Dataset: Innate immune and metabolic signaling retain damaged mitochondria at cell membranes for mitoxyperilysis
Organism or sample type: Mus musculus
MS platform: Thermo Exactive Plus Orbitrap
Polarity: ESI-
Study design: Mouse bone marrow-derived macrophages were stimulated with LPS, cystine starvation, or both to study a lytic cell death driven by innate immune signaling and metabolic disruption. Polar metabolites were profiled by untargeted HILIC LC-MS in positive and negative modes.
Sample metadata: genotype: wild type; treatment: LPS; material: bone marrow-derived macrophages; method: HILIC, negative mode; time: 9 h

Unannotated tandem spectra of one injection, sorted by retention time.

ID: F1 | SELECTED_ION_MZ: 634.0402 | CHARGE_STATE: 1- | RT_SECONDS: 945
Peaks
pk 59.0133 22
pk 60.0166 3
pk 141.0171 100
pk 142.0204 32
pk 223.0202 3
pk 224.0236 2

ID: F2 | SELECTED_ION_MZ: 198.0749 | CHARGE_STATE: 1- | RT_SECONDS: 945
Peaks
pk 59.0133 3
pk 91.6331 1
pk 116.0718 100
pk 116.9726 1

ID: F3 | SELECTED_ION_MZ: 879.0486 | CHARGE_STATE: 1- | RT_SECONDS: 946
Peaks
pk 141.0170 100
pk 223.0201 13
pk 305.0232 4

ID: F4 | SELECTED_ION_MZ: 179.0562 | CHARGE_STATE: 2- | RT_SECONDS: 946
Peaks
pk 59.0133 100
pk 71.0135 51
pk 85.0293 6
pk 89.0243 25
pk 91.6314 4
pk 91.6346 4
pk 95.0138 2
pk 101.0244 10
pk 113.0245 8
pk 119.0350 2

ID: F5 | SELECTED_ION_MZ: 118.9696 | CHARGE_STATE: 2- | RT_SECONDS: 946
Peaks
pk 55.0184 1
pk 59.0133 100
pk 71.0135 15
pk 76.9699 2
pk 118.9697 2

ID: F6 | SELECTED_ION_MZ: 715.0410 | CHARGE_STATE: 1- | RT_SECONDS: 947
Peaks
pk 59.0133 13
pk 141.0170 100
pk 223.0201 6

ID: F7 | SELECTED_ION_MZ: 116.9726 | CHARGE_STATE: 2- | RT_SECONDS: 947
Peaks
pk 59.0133 100
pk 60.0380 2
pk 65.4061 2
pk 73.0292 16
pk 89.4638 2
pk 97.7884 2
pk 107.9252 2
pk 109.7907 2
pk 116.9726 13
pk 127.8565 2

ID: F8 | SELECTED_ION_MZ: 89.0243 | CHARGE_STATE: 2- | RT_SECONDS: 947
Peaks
pk 59.0133 100
pk 71.0135 26
pk 89.0243 13

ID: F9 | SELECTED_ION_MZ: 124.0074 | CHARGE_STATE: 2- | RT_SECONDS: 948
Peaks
pk 64.9698 1
pk 79.9571 35
pk 80.9649 1
pk 106.9809 1
pk 124.0075 100

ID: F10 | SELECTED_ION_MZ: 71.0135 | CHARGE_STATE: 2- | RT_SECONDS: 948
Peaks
pk 50.0725 1
pk 56.6151 1
pk 57.3595 1
pk 62.5039 1
pk 62.8618 1
pk 71.0135 100
pk 74.5942 1
pk 82.0725 1

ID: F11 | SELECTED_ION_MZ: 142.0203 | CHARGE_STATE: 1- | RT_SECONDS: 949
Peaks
pk 59.0133 100
pk 60.0167 100
pk 142.0207 1

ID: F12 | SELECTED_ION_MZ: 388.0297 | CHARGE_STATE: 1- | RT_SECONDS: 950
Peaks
pk 59.0133 80
pk 60.0166 19
pk 141.0171 100
pk 142.0204 63
